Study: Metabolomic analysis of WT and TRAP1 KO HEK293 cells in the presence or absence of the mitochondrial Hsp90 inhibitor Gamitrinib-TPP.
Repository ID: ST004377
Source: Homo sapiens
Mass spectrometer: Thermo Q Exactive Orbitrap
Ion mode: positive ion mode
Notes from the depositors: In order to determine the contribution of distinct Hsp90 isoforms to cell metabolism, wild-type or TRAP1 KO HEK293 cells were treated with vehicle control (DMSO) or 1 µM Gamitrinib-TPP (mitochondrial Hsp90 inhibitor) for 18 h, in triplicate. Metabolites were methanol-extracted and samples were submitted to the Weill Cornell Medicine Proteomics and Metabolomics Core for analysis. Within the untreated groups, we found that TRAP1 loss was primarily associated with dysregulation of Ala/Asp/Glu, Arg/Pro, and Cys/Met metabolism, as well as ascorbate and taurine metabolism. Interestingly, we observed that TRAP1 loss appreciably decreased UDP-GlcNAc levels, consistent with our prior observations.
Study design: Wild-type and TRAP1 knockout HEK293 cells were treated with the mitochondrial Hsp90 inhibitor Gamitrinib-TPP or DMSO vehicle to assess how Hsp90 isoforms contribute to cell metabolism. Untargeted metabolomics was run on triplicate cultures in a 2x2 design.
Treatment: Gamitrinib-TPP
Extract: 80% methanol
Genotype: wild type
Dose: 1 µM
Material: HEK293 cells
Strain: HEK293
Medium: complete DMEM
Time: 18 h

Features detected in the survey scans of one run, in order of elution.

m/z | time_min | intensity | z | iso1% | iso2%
103.062 | 11.70 | 9.4e4 | - | - | -
252.053 | 11.70 | 9.2e4 | - | - | -
457.110 | 11.70 | 8.1e4 | - | - | -
722.194 | 11.70 | 7.3e4 | - | - | -
362.010 | 11.70 | 3.9e4 | - | - | -
326.030 | 11.72 | 1.4e5 | - | - | -
359.148 | 11.72 | 1.1e5 | - | - | -
230.051 | 11.72 | 9.3e4 | - | - | -
305.101 | 11.72 | 8.9e4 | - | - | -
148.107 | 11.74 | 1.6e5 | - | - | -
333.060 | 11.74 | 1.2e5 | - | - | -
207.998 | 11.74 | 1.2e5 | - | - | -
495.075 | 11.74 | 8.7e4 | - | - | -
262.151 | 11.74 | 8.2e4 | - | - | -
126.091 | 11.74 | 7.2e4 | - | - | -
641.087 | 11.74 | 6.3e4 | - | - | -
373.064 | 11.74 | 6.1e4 | - | - | -
282.118 | 11.74 | 6.0e4 | - | - | -
304.100 | 11.74 | 3.2e4 | - | - | -
370.003 | 11.76 | 1.2e5 | - | - | -
250.093 | 11.76 | 7.7e4 | - | - | -
233.051 | 11.76 | 7.3e4 | - | - | -
258.110 | 11.76 | 6.8e4 | - | - | -
98.060 | 11.76 | 6.6e4 | - | - | -
414.030 | 11.76 | 6.3e4 | - | - | -
170.092 | 11.76 | 5.4e4 | - | - | -
269.074 | 11.76 | 5.3e4 | - | - | -
252.083 | 11.76 | 5.0e4 | - | - | -
139.087 | 11.76 | 4.6e4 | - | - | -
142.086 | 11.76 | 3.7e4 | - | - | -
339.077 | 11.78 | 2.4e5 | - | - | -
375.090 | 11.78 | 2.2e5 | - | - | -
194.084 | 11.78 | 1.4e5 | - | - | -
186.016 | 11.78 | 1.3e5 | - | - | -
479.091 | 11.78 | 8.2e4 | - | - | -
348.012 | 11.78 | 7.4e4 | - | - | -
126.077 | 11.78 | 4.8e4 | - | - | -
480.113 | 11.78 | 4.7e4 | - | - | -
397.072 | 11.78 | 4.4e4 | - | - | -
171.045 | 11.78 | 3.7e4 | - | - | -
361.059 | 11.80 | 2.7e5 | 1 | 12 | -
293.084 | 11.80 | 1.3e5 | - | - | -
184.058 | 11.80 | 1.1e5 | - | - | -
383.041 | 11.80 | 8.9e4 | - | - | -
347.167 | 11.80 | 8.2e4 | - | - | -
208.075 | 11.80 | 6.1e4 | - | - | -
172.116 | 11.80 | 4.6e4 | - | - | -
536.165 | 11.80 | 3.7e4 | - | - | -
169.079 | 11.80 | 3.6e4 | - | - | -
126.066 | 11.80 | 3.5e4 | - | - | -
377.033 | 11.80 | 3.3e4 | - | - | -
117.102 | 11.80 | 3.1e4 | - | - | -
323.102 | 11.80 | 2.7e4 | - | - | -
250.051 | 11.82 | 1.6e5 | - | - | -
130.046 | 11.82 | 7.7e4 | - | - | -
323.181 | 11.82 | 5.6e4 | - | - | -
157.074 | 11.82 | 5.1e4 | - | - | -
201.087 | 11.82 | 5.0e4 | - | - | -
277.103 | 11.82 | 4.6e4 | - | - | -
387.094 | 11.82 | 4.5e4 | - | - | -
213.142 | 11.82 | 4.4e4 | - | - | -
159.113 | 11.82 | 3.7e4 | - | - | -
124.076 | 11.82 | 3.4e4 | - | - | -
471.182 | 11.82 | 3.1e4 | - | - | -
242.284 | 11.82 | 3.0e4 | - | - | -
274.103 | 11.82 | 3.0e4 | - | - | -
175.071 | 11.82 | 2.6e4 | - | - | -
141.091 | 11.82 | 2.6e4 | - | - | -
275.171 | 11.84 | 4.4e4 | - | - | -
105.074 | 11.84 | 3.5e4 | - | - | -
234.145 | 11.84 | 3.5e4 | - | - | -
353.058 | 11.84 | 3.1e4 | - | - | -
303.177 | 11.84 | 2.9e4 | - | - | -
303.067 | 11.84 | 2.3e4 | - | - | -
347.043 | 11.86 | 8.7e4 | - | - | -
304.114 | 11.86 | 8.2e4 | - | - | -
214.006 | 11.86 | 7.7e4 | - | - | -
79.021 | 11.86 | 4.6e4 | - | - | -
325.061 | 11.86 | 3.5e4 | - | - | -
189.135 | 11.86 | 2.6e4 | - | - | -
307.026 | 11.86 | 2.6e4 | - | - | -
266.115 | 11.86 | 1.9e4 | - | - | -
88.039 | 11.88 | 1.2e5 | - | - | -
361.074 | 11.88 | 4.5e4 | - | - | -
261.155 | 11.88 | 3.6e4 | - | - | -
342.069 | 11.88 | 3.2e4 | - | - | -
311.983 | 11.88 | 3.1e4 | - | - | -
369.025 | 11.88 | 2.7e4 | - | - | -
790.103 | 11.88 | 2.6e4 | - | - | -
184.046 | 11.88 | 2.1e4 | - | - | -
168.077 | 11.88 | 2.0e4 | - | - | -
252.033 | 11.88 | 1.8e4 | - | - | -
315.058 | 11.88 | 1.6e4 | - | - | -
768.121 | 11.90 | 1.2e5 | 1 | 29 | -
329.007 | 11.90 | 7.0e4 | - | - | -
299.085 | 11.90 | 6.7e4 | - | - | -
242.063 | 11.90 | 4.4e4 | - | - | -
116.034 | 11.90 | 4.4e4 | - | - | -
331.044 | 11.90 | 2.9e4 | - | - | -
325.049 | 11.90 | 2.5e4 | - | - | -
146.093 | 11.90 | 2.0e4 | - | - | -
84.056 | 11.90 | 1.9e4 | - | - | -
318.047 | 11.90 | 1.9e4 | - | - | -
346.020 | 11.90 | 1.6e4 | - | - | -
326.095 | 11.92 | 1.2e5 | - | - | -
291.155 | 11.92 | 8.9e4 | - | - | -
193.982 | 11.92 | 4.6e4 | - | - | -
157.061 | 11.92 | 4.6e4 | - | - | -
350.093 | 11.92 | 3.6e4 | - | - | -
385.003 | 11.92 | 3.6e4 | - | - | -
333.028 | 11.92 | 3.3e4 | - | - | -
156.027 | 11.92 | 2.4e4 | - | - | -
156.071 | 11.92 | 2.4e4 | - | - | -
489.114 | 11.92 | 2.3e4 | - | - | -
472.081 | 11.92 | 2.1e4 | - | - | -
140.082 | 11.92 | 1.8e4 | - | - | -
199.990 | 11.94 | 4.0e4 | - | - | -
394.104 | 11.94 | 4.0e4 | - | - | -
79.990 | 11.94 | 3.6e4 | - | - | -
347.121 | 11.94 | 3.1e4 | - | - | -
328.125 | 11.94 | 2.8e4 | - | - | -
212.022 | 11.94 | 2.2e4 | - | - | -
125.082 | 11.94 | 1.8e4 | - | - | -
233.077 | 11.96 | 2.0e5 | - | - | -
331.147 | 11.96 | 1.7e5 | 1 | 16 | -
156.964 | 11.96 | 5.3e4 | - | - | -
395.118 | 11.96 | 4.6e4 | - | - | -
336.077 | 11.96 | 3.7e4 | - | - | -
215.018 | 11.96 | 3.1e4 | - | - | -
156.083 | 11.96 | 2.6e4 | - | - | -
122.081 | 11.96 | 2.4e4 | - | - | -
366.071 | 11.96 | 1.9e4 | - | - | -
275.052 | 11.98 | 1.3e5 | - | - | -
271.032 | 11.98 | 7.1e4 | - | - | -
271.090 | 11.98 | 6.0e4 | - | - | -
297.034 | 11.98 | 4.5e4 | - | - | -
319.016 | 11.98 | 3.1e4 | - | - | -
403.014 | 11.98 | 2.7e4 | - | - | -
277.040 | 11.98 | 2.1e4 | - | - | -
186.185 | 11.98 | 2.0e4 | - | - | -
199.044 | 12.00 | 2.5e5 | - | - | -
249.108 | 12.00 | 1.9e5 | - | - | -
219.097 | 12.00 | 1.8e5 | 1 | 11 | -
241.079 | 12.00 | 6.7e4 | - | - | -
177.062 | 12.00 | 4.8e4 | - | - | -
245.082 | 12.00 | 4.4e4 | - | - | -
106.086 | 12.00 | 3.5e4 | - | - | -
112.087 | 12.00 | 2.4e4 | - | - | -
108.068 | 12.00 | 2.3e4 | - | - | -
390.105 | 12.00 | 1.8e4 | - | - | -
292.102 | 12.02 | 1.8e5 | 1 | 14 | -
492.126 | 12.02 | 1.8e5 | - | - | -
263.087 | 12.02 | 1.5e5 | 1 | 11 | -
234.035 | 12.02 | 1.3e5 | - | - | -
193.095 | 12.02 | 7.9e4 | - | - | -
391.101 | 12.02 | 7.2e4 | 1 | 33 | -
301.043 | 12.02 | 5.2e4 | - | - | -
324.045 | 12.02 | 4.2e4 | - | - | -
184.108 | 12.02 | 1.7e4 | - | - | -
126.022 | 12.04 | 1.4e5 | - | - | -
164.055 | 12.04 | 1.3e5 | - | - | -
185.032 | 12.04 | 1.1e5 | - | - | -
106.050 | 12.04 | 9.3e4 | - | - | -
175.119 | 12.04 | 5.8e4 | - | - | -
133.061 | 12.04 | 4.6e4 | - | - | -
124.039 | 12.04 | 4.1e4 | - | - | -
413.083 | 12.04 | 3.7e4 | - | - | -
193.002 | 12.04 | 2.4e4 | - | - | -
216.066 | 12.04 | 2.3e4 | - | - | -
307.051 | 12.04 | 2.0e4 | - | - | -
328.012 | 12.04 | 2.0e4 | - | - | -
121.974 | 12.04 | 1.9e4 | - | - | -
223.058 | 12.04 | 1.8e4 | - | - | -
178.946 | 12.04 | 1.8e4 | - | - | -
264.063 | 12.04 | 1.8e4 | - | - | -
346.028 | 12.04 | 1.7e4 | - | - | -
332.095 | 12.06 | 2.1e5 | 1 | 11 | -
204.087 | 12.06 | 1.1e5 | - | - | -
80.948 | 12.06 | 9.6e4 | - | - | -
383.116 | 12.06 | 9.5e4 | 1 | 18 | -
406.985 | 12.06 | 4.7e4 | - | - | -
191.040 | 12.06 | 3.4e4 | - | - | -
218.125 | 12.06 | 2.8e4 | - | - | -
514.108 | 12.06 | 2.8e4 | - | - | -
209.069 | 12.06 | 2.1e4 | - | - | -
271.965 | 12.06 | 2.1e4 | - | - | -
104.107 | 12.06 | 2.1e4 | - | - | -
202.069 | 12.06 | 1.6e4 | - | - | -
161.092 | 12.06 | 1.6e4 | - | - | -
219.026 | 12.09 | 6.1e4 | - | - | -
281.030 | 12.09 | 5.8e4 | - | - | -
188.176 | 12.09 | 5.5e4 | - | - | -
82.945 | 12.09 | 3.6e4 | - | - | -
160.097 | 12.09 | 3.1e4 | - | - | -
147.169 | 12.09 | 2.4e4 | - | - | -
452.880 | 12.09 | 2.0e4 | - | - | -
150.112 | 12.09 | 1.9e4 | - | - | -
263.061 | 12.11 | 1.5e5 | - | - | -
393.297 | 12.11 | 5.8e4 | - | - | -
178.059 | 12.11 | 3.4e4 | - | - | -
290.085 | 12.11 | 2.4e4 | - | - | -
424.995 | 12.11 | 2.2e4 | - | - | -
354.077 | 12.11 | 2.2e4 | - | - | -
183.975 | 12.11 | 2.1e4 | - | - | -
319.161 | 12.11 | 2.1e4 | - | - | -
265.058 | 12.11 | 1.9e4 | - | - | -
168.066 | 12.11 | 1.8e4 | - | - | -
320.065 | 12.13 | 3.4e4 | - | - | -
100.039 | 12.13 | 3.4e4 | - | - | -
285.043 | 12.13 | 2.5e4 | - | - | -
251.031 | 12.13 | 1.7e4 | - | - | -
268.103 | 12.15 | 3.5e4 | - | - | -
164.930 | 12.15 | 3.1e4 | - | - | -
220.925 | 12.15 | 2.3e4 | - | - | -
168.946 | 12.15 | 2.0e4 | - | - | -
128.953 | 12.17 | 2.5e5 | - | - | -
104.992 | 12.17 | 8.3e4 | - | - | -
142.948 | 12.17 | 5.1e4 | - | - | -
204.134 | 12.17 | 5.0e4 | - | - | -
282.035 | 12.17 | 3.7e4 | - | - | -
302.063 | 12.17 | 2.2e4 | - | - | -
351.187 | 12.17 | 1.8e4 | - | - | -
107.967 | 12.17 | 1.6e4 | - | - | -
232.140 | 12.19 | 2.4e5 | - | - | -
260.053 | 12.19 | 8.5e4 | - | - | -
144.928 | 12.19 | 5.0e4 | - | - | -
322.910 | 12.19 | 4.8e4 | - | - | -
124.024 | 12.19 | 3.0e4 | - | - | -
247.004 | 12.19 | 2.6e4 | - | - | -
146.019 | 12.19 | 2.4e4 | - | - | -
294.090 | 12.19 | 1.9e4 | - | - | -
400.887 | 12.19 | 1.7e4 | - | - | -
321.914 | 12.19 | 1.6e4 | - | - | -
216.985 | 12.21 | 2.3e5 | - | - | -
290.146 | 12.21 | 8.4e4 | - | - | -
238.967 | 12.21 | 5.2e4 | - | - | -
272.980 | 12.21 | 4.8e4 | - | - | -
232.959 | 12.21 | 4.2e4 | - | - | -
320.958 | 12.21 | 3.5e4 | - | - | -
222.005 | 12.21 | 3.3e4 | - | - | -
186.995 | 12.21 | 1.6e4 | - | - | -
277.139 | 12.24 | 1.9e5 | 1 | 12 | -
195.003 | 12.24 | 1.4e5 | - | - | -
298.101 | 12.24 | 1.1e5 | - | - | -
94.065 | 12.24 | 5.5e4 | - | - | -
294.962 | 12.24 | 5.3e4 | - | - | -
298.976 | 12.24 | 4.2e4 | - | - | -
299.121 | 12.24 | 3.2e4 | - | - | -
140.011 | 12.24 | 2.9e4 | - | - | -
250.998 | 12.24 | 2.8e4 | - | - | -
314.075 | 12.24 | 2.0e4 | - | - | -
376.954 | 12.24 | 1.9e4 | - | - | -
86.024 | 12.24 | 1.7e4 | - | - | -
242.001 | 12.26 | 7.2e4 | - | - | -
231.041 | 12.26 | 6.1e4 | - | - | -
227.064 | 12.26 | 5.3e4 | - | - | -
289.079 | 12.26 | 5.2e4 | - | - | -
392.032 | 12.26 | 4.3e4 | - | - | -
190.047 | 12.26 | 4.0e4 | - | - | -
206.027 | 12.26 | 3.9e4 | - | - | -
284.086 | 12.26 | 2.6e4 | - | - | -
388.998 | 12.26 | 2.3e4 | - | - | -
255.064 | 12.28 | 7.5e4 | - | - | -
235.993 | 12.28 | 6.5e4 | - | - | -
214.011 | 12.28 | 5.6e4 | - | - | -
289.020 | 12.28 | 3.3e4 | - | - | -
417.048 | 12.28 | 2.3e4 | - | - | -
280.027 | 12.28 | 2.3e4 | - | - | -
258.011 | 12.28 | 1.8e4 | - | - | -
187.180 | 12.28 | 1.8e4 | - | - | -
261.030 | 12.30 | 2.7e5 | - | - | -
209.059 | 12.30 | 2.6e5 | - | - | -
304.161 | 12.30 | 1.4e5 | - | - | -
267.038 | 12.30 | 1.2e5 | - | - | -
239.069 | 12.30 | 9.0e4 | - | - | -
428.020 | 12.30 | 5.0e4 | - | - | -
259.092 | 12.30 | 2.5e4 | - | - | -
263.028 | 12.30 | 2.3e4 | - | - | -
173.165 | 12.30 | 1.8e4 | - | - | -
127.075 | 12.30 | 1.7e4 | - | - | -
127.112 | 12.30 | 1.6e4 | - | - | -
312.002 | 12.32 | 1.1e5 | - | - | -
187.071 | 12.32 | 1.1e5 | - | - | -
406.038 | 12.32 | 9.9e4 | - | - | -
142.026 | 12.32 | 7.2e4 | - | - | -
431.055 | 12.32 | 6.3e4 | - | - | -
258.109 | 12.32 | 5.6e4 | - | - | -
262.139 | 12.32 | 4.9e4 | - | - | -
302.080 | 12.32 | 4.8e4 | - | - | -
541.109 | 12.32 | 2.8e4 | - | - | -
98.984 | 12.32 | 2.4e4 | - | - | -
247.140 | 12.32 | 1.9e4 | - | - | -
560.078 | 12.32 | 1.6e4 | - | - | -
478.074 | 12.34 | 4.7e4 | - | - | -
384.056 | 12.34 | 3.9e4 | - | - | -
267.097 | 12.34 | 3.6e4 | - | - | -
227.125 | 12.34 | 3.2e4 | - | - | -
449.032 | 12.34 | 3.0e4 | - | - | -
163.054 | 12.34 | 1.7e4 | - | - | -
239.149 | 12.34 | 1.7e4 | - | - | -
456.092 | 12.36 | 1.6e5 | - | - | -
176.055 | 12.36 | 1.1e5 | - | - | -
409.073 | 12.36 | 7.8e4 | - | - | -
505.027 | 12.36 | 7.6e4 | - | - | -
191.066 | 12.36 | 6.9e4 | - | - | -
223.065 | 12.36 | 6.6e4 | - | - | -
131.082 | 12.36 | 4.4e4 | - | - | -
250.092 | 12.36 | 2.9e4 | - | - | -
228.098 | 12.36 | 2.2e4 | - | - | -
231.124 | 12.36 | 1.8e4 | - | - | -
472.139 | 12.38 | 9.5e4 | - | - | -
276.155 | 12.38 | 9.1e4 | - | - | -
261.120 | 12.38 | 8.1e4 | - | - | -
678.079 | 12.38 | 7.4e4 | - | - | -
508.100 | 12.38 | 5.4e4 | - | - | -
315.058 | 12.38 | 5.4e4 | - | - | -
186.034 | 12.38 | 5.1e4 | - | - | -
434.162 | 12.38 | 5.0e4 | - | - | -
703.161 | 12.38 | 4.5e4 | - | - | -
716.063 | 12.38 | 4.1e4 | - | - | -
280.103 | 12.38 | 4.0e4 | - | - | -
667.128 | 12.38 | 3.8e4 | - | - | -
914.195 | 12.38 | 2.5e4 | - | - | -
689.108 | 12.38 | 2.3e4 | - | - | -
236.073 | 12.38 | 1.8e4 | - | - | -
213.160 | 12.38 | 1.7e4 | - | - | -
676.070 | 12.40 | 6.4e4 | 1 | 61 | -
856.180 | 12.40 | 5.8e4 | - | - | -
461.035 | 12.40 | 5.1e4 | - | - | -
320.021 | 12.40 | 4.2e4 | - | - | -
227.060 | 12.40 | 3.8e4 | - | - | -
133.074 | 12.40 | 3.7e4 | - | - | -
212.066 | 12.40 | 3.4e4 | - | - | -
263.049 | 12.40 | 3.1e4 | - | - | -
88.021 | 12.40 | 3.1e4 | - | - | -
235.022 | 12.40 | 2.6e4 | - | - | -
127.061 | 12.40 | 2.3e4 | - | - | -
484.047 | 12.40 | 1.8e4 | - | - | -
700.059 | 12.40 | 1.8e4 | - | - | -
645.146 | 12.42 | 2.2e5 | 1 | 17 | -
257.042 | 12.42 | 1.2e5 | - | - | -
389.345 | 12.42 | 1.2e5 | - | - | -
224.073 | 12.42 | 1.0e5 | - | - | -
645.105 | 12.42 | 5.7e4 | - | - | -
465.110 | 12.42 | 5.0e4 | - | - | -
316.065 | 12.42 | 4.8e4 | - | - | -
761.613 | 12.42 | 3.9e4 | - | - | -
878.163 | 12.42 | 3.8e4 | - | - | -
650.621 | 12.42 | 3.5e4 | - | - | -
212.007 | 12.42 | 3.4e4 | - | - | -
404.087 | 12.42 | 3.3e4 | - | - | -
264.047 | 12.42 | 3.1e4 | - | - | -
180.102 | 12.42 | 2.8e4 | - | - | -
672.068 | 12.42 | 2.7e4 | - | - | -
263.054 | 12.42 | 2.6e4 | - | - | -
154.061 | 12.42 | 2.5e4 | - | - | -
174.087 | 12.42 | 2.4e4 | - | - | -
325.102 | 12.44 | 2.2e5 | - | - | -
867.132 | 12.44 | 2.1e5 | 1 | 21 | -
194.032 | 12.44 | 1.9e5 | - | - | -
249.999 | 12.44 | 1.7e5 | - | - | -
343.112 | 12.44 | 1.5e5 | - | - | -
395.109 | 12.44 | 1.4e5 | - | - | -
275.051 | 12.44 | 8.3e4 | - | - | -
681.179 | 12.44 | 7.5e4 | 1 | 36 | -
452.133 | 12.44 | 7.1e4 | - | - | -
750.622 | 12.44 | 5.1e4 | - | - | -
165.006 | 12.44 | 4.9e4 | - | - | -
152.071 | 12.44 | 4.8e4 | - | - | -
756.139 | 12.44 | 4.6e4 | 2 | 57 | -
661.611 | 12.44 | 4.0e4 | - | - | -
869.094 | 12.44 | 4.0e4 | - | - | -
343.164 | 12.44 | 3.6e4 | - | - | -
441.145 | 12.44 | 3.6e4 | - | - | -
337.191 | 12.44 | 3.5e4 | - | - | -
856.140 | 12.44 | 3.4e4 | - | - | -
259.190 | 12.44 | 3.3e4 | - | - | -
745.148 | 12.44 | 3.3e4 | - | - | -
111.092 | 12.44 | 2.8e4 | - | - | -
217.129 | 12.44 | 2.7e4 | - | - | -
667.086 | 12.44 | 2.6e4 | - | - | -
185.070 | 12.44 | 2.1e4 | - | - | -
178.053 | 12.46 | 7.4e4 | - | - | -
158.096 | 12.46 | 6.1e4 | - | - | -
70.456 | 12.46 | 4.3e4 | - | - | -
169.134 | 12.46 | 4.0e4 | - | - | -
170.117 | 12.46 | 3.8e4 | - | - | -
184.065 | 12.46 | 3.7e4 | - | - | -
160.043 | 12.46 | 3.6e4 | - | - | -
307.091 | 12.46 | 3.2e4 | - | - | -
861.654 | 12.46 | 3.1e4 | - | - | -
293.182 | 12.46 | 2.8e4 | - | - | -
167.045 | 12.46 | 2.8e4 | - | - | -
304.175 | 12.46 | 2.8e4 | - | - | -
698.052 | 12.46 | 2.5e4 | - | - | -
519.126 | 12.48 | 1.4e5 | 1 | 26 | -
136.048 | 12.48 | 1.4e5 | - | - | -
155.118 | 12.48 | 6.3e4 | - | - | -
340.028 | 12.48 | 6.3e4 | - | - | -
175.053 | 12.48 | 5.6e4 | - | - | -
